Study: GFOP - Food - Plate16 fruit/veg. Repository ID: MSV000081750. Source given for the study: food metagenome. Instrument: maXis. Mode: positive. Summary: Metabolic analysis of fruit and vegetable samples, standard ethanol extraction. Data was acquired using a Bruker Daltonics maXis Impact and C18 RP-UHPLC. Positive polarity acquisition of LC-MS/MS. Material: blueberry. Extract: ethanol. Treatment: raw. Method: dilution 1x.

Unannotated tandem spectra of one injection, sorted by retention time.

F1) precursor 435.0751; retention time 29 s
229.0317	999
230.0357	62
231.0840	167
303.0495	282

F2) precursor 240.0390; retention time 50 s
98.0131	127
111.0056	409
115.0372	258
120.0070	241
129.0174	462
133.0495	320
139.0022	611
143.0035	116
157.0501	999
158.9966	114

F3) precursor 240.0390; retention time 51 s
68.9975	175
111.0057	747
115.0381	464
120.0078	331
129.0169	642
133.0498	515
139.0025	999
157.0122	211
157.0494	928
158.9956	167

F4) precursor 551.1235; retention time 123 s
135.0434	47
145.0292	57
163.0387	999
164.0416	120
195.0879	107
249.0282	40
273.0267	59
393.0494	44
411.0592	141
429.0704	172

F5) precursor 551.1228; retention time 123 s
135.0439	50
145.0276	46
163.0384	999
164.0422	104
195.0868	147
273.0267	53
393.0492	48
405.0677	45
411.0578	106
429.0688	163

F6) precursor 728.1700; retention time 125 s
163.0385	567
164.0421	56
355.1007	82
374.0755	67
377.0842	999
378.0880	136
585.1124	42

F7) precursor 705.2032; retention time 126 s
139.0385	815
151.0397	102
163.0387	600
183.0647	99
195.0640	502
207.0655	611
305.1021	223
315.0866	141
333.0962	999
334.1000	148

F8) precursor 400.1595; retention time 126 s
113.0600	60
135.0435	159
145.0293	100
163.0383	999
167.1109	55
193.1207	95
205.1214	48
223.1309	78
239.1664	119
252.9782	50

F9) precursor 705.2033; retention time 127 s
139.0384	934
151.0396	93
163.0386	559
195.0640	542
207.0648	595
305.1004	242
315.0865	156
323.0526	116
333.0963	999
334.1000	192

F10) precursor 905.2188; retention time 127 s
163.0386	999
164.0417	90
374.0763	799
375.0778	89
551.1233	614
551.6258	339
552.1246	132
585.1119	196
747.1447	249
748.1481	88

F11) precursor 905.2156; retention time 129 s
163.0383	999
164.0423	107
374.0758	794
375.0788	102
551.1234	579
551.6265	346
552.1249	99
585.1141	196
747.1439	277
748.1484	86

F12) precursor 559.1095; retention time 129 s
135.0409	60
147.0438	75
163.0383	999
164.0426	68
330.9884	70
377.0853	238
378.9884	145
391.0111	55
409.0219	154
411.0247	49

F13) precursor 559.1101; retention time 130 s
135.0452	49
145.0323	67
147.0441	98
163.0393	999
164.0422	75
363.0100	46
377.0825	136
391.0115	54
409.0241	128
427.0345	53

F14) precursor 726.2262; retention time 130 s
163.0385	999
164.0422	82
355.1024	165
374.0757	135
377.0843	786
411.0606	40
429.0728	48
585.1134	77

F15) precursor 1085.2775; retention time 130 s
163.0383	169
374.0757	185
377.0842	999
378.0874	189
551.1224	271
551.6245	144
552.1266	57
747.1457	45

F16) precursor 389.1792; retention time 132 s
135.0439	44
163.0387	176
209.1189	60
227.1254	52
387.1222	60
387.1724	43
389.1775	999

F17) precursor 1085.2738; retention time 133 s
163.0386	153
374.0756	177
377.0840	999
378.0878	167
551.1230	219
551.6245	132
552.1254	53
747.1428	48

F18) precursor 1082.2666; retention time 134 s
163.0387	189
374.0760	231
377.0842	999
378.0874	135
551.1230	298
551.6248	148
552.1245	69
747.1417	54

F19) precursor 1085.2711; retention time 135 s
163.0387	128
374.0748	165
377.0841	999
378.0884	180
551.1227	184
551.6248	114
552.1240	49
747.1422	47

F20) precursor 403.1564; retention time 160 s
151.0764	288
161.0619	109
165.0574	134
175.0750	96
179.0696	210
199.0756	106
203.0745	120
245.0805	226
263.0909	99
403.1562	999

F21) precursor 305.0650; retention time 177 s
189.0516	177
191.0333	179
219.0274	212
234.0522	161
235.0600	149
247.0226	272
261.0406	160
290.0427	306
303.0495	999
305.0649	142

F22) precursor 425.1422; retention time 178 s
135.0436	90
139.0387	47
145.0273	103
163.0384	999
164.0420	109
243.0462	48
423.0906	54
425.1416	393

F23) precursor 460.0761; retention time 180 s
135.0438	104
145.0270	106
163.0386	999
164.0420	71
273.0287	74
301.0686	71
331.0801	54
411.0609	73
429.0723	84

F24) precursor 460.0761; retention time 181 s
135.0437	127
145.0279	101
163.0385	999
164.0415	96
273.0277	88
301.0684	178
377.0820	41
411.0581	59
423.0877	47
429.0723	75

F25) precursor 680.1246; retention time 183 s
139.0403	68
163.0385	999
164.0417	118
291.0868	105
393.0479	61
411.0602	117
423.0923	203
429.0710	139
453.0717	62
622.0253	83

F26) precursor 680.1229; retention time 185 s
139.0378	81
163.0383	999
164.0388	109
291.0873	127
393.0517	105
411.0598	189
423.0952	181
429.0693	230
453.0666	68
622.0250	197

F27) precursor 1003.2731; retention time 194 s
331.0813	999
332.0844	178
493.1345	759
494.1377	184

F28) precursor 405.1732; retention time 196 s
167.0325	24
211.0728	25
219.0185	32
271.0609	427
272.0701	79
273.0694	24
307.1055	47
405.1721	999

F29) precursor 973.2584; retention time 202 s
331.0813	999
332.0853	192
463.1234	239
464.1287	59
493.1337	456
494.1370	116

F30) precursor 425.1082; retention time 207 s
119.0478	122
147.0436	999
148.0455	104

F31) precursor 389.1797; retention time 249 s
127.0384	41
161.0604	47
167.0689	554
168.0738	49
181.0491	999
182.0528	94
189.0910	57
255.0859	158

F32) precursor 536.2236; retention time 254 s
137.0587	298
161.0587	110
167.0703	249
181.0517	156
191.0694	127
193.0868	94
242.1285	999
243.1311	146
287.0533	127
371.1442	78

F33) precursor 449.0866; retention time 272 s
297.0392	999
298.0426	213
317.0644	45
327.0473	46
449.0867	230

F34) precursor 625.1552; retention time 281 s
477.9894	45
540.0056	110
558.0165	41
622.0291	999
623.0323	215

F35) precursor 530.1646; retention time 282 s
146.0597	999
147.0620	128
163.0387	43
174.0540	309
177.0529	83
192.0638	154

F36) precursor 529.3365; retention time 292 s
133.0498	91
145.0517	79
181.0527	96
201.1656	91
203.0506	128
203.1817	176
221.1889	148
483.2580	95
527.2477	99
529.3342	999

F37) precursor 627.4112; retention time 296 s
151.0752	305
191.1063	150
193.0881	54
205.1195	42
477.9982	52
542.0081	104
560.0164	75
623.0402	79
624.0333	999
625.0370	197

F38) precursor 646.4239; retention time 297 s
151.0750	999
152.0777	90
191.1062	231
205.1211	90
307.2618	44
427.3234	157
428.3238	64
429.3350	67
445.3301	57

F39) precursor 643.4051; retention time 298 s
151.0751	999
152.0766	92
191.1073	155
205.1198	40
307.2618	49
409.3087	46
427.3184	201
428.3311	51
445.3336	76

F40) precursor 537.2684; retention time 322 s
181.0509	43
184.0713	76
333.0752	75
335.0949	162
537.2671	999

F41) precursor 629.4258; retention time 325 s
151.0751	999
152.0794	102
165.0908	43
177.0905	62
191.1064	313
205.1224	132
413.3423	146

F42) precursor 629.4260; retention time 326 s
151.0750	999
152.0785	61
165.0918	57
191.1065	333
192.1086	61
205.1240	132
413.3399	113
414.3461	54
465.0826	40

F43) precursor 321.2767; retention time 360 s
127.0714	62
139.0718	75
209.1504	999
210.1528	156
321.2762	137

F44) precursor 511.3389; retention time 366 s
184.0694	38
467.3490	124
511.3387	999

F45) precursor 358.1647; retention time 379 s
131.0013	280
149.0119	545
156.0361	999
167.0227	226
177.0065	229
191.0215	193
277.1376	362
311.0666	200
317.1785	187
335.1859	226

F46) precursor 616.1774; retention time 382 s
393.9690	47
475.9941	54
540.0070	139
555.1677	41
557.1639	310
558.0135	51
558.1646	99
591.3206	41
614.1816	65
616.1761	999

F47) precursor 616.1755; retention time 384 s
393.9695	41
415.9703	32
475.9953	35
477.9928	47
540.0108	158
557.1650	265
558.0135	55
558.1668	109
614.1826	82
616.1762	999

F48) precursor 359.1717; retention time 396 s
131.0020	407
147.0302	216
149.0125	561
156.0360	999
158.9980	207
177.0084	214
278.1448	255
293.0564	191
311.0657	344
337.2070	270

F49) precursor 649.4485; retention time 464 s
337.0941	45
649.4482	999

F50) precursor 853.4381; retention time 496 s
293.0796	225
309.0737	105
311.0904	687
312.0924	139
323.0918	291
351.1229	605
352.1329	119
557.3560	106
575.3744	999
576.3767	476

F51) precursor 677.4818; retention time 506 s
184.0749	69
203.0555	39
675.4763	17
677.4810	999

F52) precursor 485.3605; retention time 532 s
483.3797	46
485.3605	999

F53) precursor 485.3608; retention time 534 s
483.3848	194
485.3594	999

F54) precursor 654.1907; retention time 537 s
494.1505	117
495.1566	47
496.1524	54
520.1335	53
522.1376	48
594.1696	999
595.1725	422
596.1677	465
597.1725	169
654.1835	56

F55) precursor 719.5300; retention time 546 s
337.1033	14
577.5168	26
658.2698	27
719.5283	999

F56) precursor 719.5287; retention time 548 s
575.5054	20
576.5073	27
577.5231	48
578.5259	27
657.2740	69
658.2717	104
659.2767	20
719.5290	999

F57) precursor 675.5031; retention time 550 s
203.0594	9
675.5031	999

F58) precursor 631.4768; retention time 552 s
203.0519	12
547.2690	13
561.2684	10
575.2668	155
576.2744	44
631.4761	999

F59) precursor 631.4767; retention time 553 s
475.2130	22
547.2675	36
575.2662	472
576.2665	131
589.2496	19
607.2885	37
631.4758	999

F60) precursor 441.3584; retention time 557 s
154.9707	52
163.0386	50
438.5055	281
439.5049	207
441.3555	999

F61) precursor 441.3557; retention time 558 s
163.0406	16
438.5033	163
439.5056	73
441.3554	999

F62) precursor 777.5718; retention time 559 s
184.0740	16
203.0520	13
277.1787	18
351.2165	12
613.4504	28
614.4528	20
635.4388	9
653.4399	102
654.4401	43
777.5706	999

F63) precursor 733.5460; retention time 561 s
184.0788	8
733.5441	999

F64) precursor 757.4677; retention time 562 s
137.0604	268
184.0728	445
231.1739	82
249.1864	238
277.1795	999
278.1823	188
337.2746	112
613.4487	912
614.4463	459
631.4595	125

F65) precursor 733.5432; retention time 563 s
184.0741	6
733.5443	999

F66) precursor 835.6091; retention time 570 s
573.4922	12
574.4957	12
835.6116	999

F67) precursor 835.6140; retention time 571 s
148.9993	6
573.4858	9
575.5001	7
667.3833	8
833.5472	6
835.6124	999

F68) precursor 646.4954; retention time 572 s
519.4015	54
520.4067	27
646.4958	999

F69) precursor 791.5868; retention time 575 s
184.0732	12
203.0517	6
604.5400	5
605.5521	5
666.6381	15
667.6481	6
791.5865	999

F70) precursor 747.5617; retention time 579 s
603.5354	7
747.5607	999

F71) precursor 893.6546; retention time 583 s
893.6553	999

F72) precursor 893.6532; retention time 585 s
203.0525	19
891.6500	19
893.6542	999

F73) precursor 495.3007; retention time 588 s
331.0809	237
495.2989	999

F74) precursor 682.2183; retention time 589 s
494.1522	103
520.1323	388
521.1366	155
522.1329	206
523.1390	74
622.2002	999
623.2038	446
624.2001	485
625.2036	118
682.2172	289

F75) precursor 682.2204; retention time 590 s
494.1554	138
520.1323	651
521.1354	272
522.1317	332
523.1350	95
622.2006	999
623.2036	404
624.2015	427
625.2008	133
682.2142	292

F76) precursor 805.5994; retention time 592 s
184.0756	9
491.3748	5
805.6017	999

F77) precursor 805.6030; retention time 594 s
184.0722	13
491.3756	8
803.5899	14
805.6017	999

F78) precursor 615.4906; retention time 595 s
131.0863	41
135.1186	33
149.1309	23
261.2174	28
277.2149	19
335.2572	51
336.2634	20
337.2728	74
597.4849	30
615.4839	999

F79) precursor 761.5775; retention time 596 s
184.0725	45
277.1789	8
576.5037	7
704.2114	5
757.5231	9
758.0162	43
758.5240	28
759.0200	8
759.5306	6
761.5757	999

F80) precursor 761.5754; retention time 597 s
184.0728	22
575.5045	10
577.5182	6
758.0220	27
758.5241	16
759.0236	6
761.5759	999

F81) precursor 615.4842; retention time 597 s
203.0489	18
519.3986	15
558.0170	16
615.4808	999

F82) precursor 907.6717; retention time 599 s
603.5352	11
625.5175	6
736.5347	18
737.5400	11
905.6511	8
907.6712	999

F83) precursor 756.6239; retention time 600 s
89.0591	108
147.1005	101
184.0736	999
257.2465	253
277.1763	140
315.2935	133
615.4714	114
629.4362	176
630.4489	162
633.4144	122

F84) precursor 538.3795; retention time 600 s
181.1019	26
203.0524	137
282.2797	62
345.1869	49
426.7994	27
538.3768	999

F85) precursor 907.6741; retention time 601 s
203.0548	15
604.5486	16
905.6537	20
907.6722	999

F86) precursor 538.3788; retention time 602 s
89.0619	34
147.1189	32
159.1201	29
203.0501	210
282.2777	89
289.1582	30
426.7962	31
505.3329	58
536.5830	30
538.3772	999

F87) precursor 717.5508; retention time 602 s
203.0508	28
282.2881	7
283.2852	7
536.5066	48
537.5024	12
554.5142	11
575.5057	42
576.5087	8
577.5090	14
717.5502	999

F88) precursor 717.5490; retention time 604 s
203.0522	13
282.2771	18
518.4988	9
536.5038	117
537.5076	26
554.5167	30
555.5161	13
575.5022	23
576.5049	10
717.5496	999

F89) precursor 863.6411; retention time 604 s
184.0727	36
863.6447	999

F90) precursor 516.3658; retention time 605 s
505.3290	55
516.3651	999

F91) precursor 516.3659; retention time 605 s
447.2863	38
505.3385	39
516.3659	999

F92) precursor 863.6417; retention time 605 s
184.0734	41
863.6440	999

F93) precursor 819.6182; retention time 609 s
203.0509	9
819.6176	999

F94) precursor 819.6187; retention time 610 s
203.0513	6
817.6085	7
819.6177	999

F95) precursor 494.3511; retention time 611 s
331.0819	517
494.3502	999

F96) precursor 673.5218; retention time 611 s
203.0542	32
573.4836	32
575.5056	50
576.5099	40
673.5239	999

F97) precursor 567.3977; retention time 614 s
83.0862	33
203.0534	64
282.2782	112
310.3167	54
327.3374	35
563.3843	47
567.3956	999

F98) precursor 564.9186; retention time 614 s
203.0511	712
282.2802	575
289.1609	264
310.3101	999
563.3812	297

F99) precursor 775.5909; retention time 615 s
184.0740	15
203.0513	13
321.2040	10
337.2768	10
617.5089	7
773.5808	8
775.5919	999

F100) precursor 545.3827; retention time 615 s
71.0867	55
545.3856	999
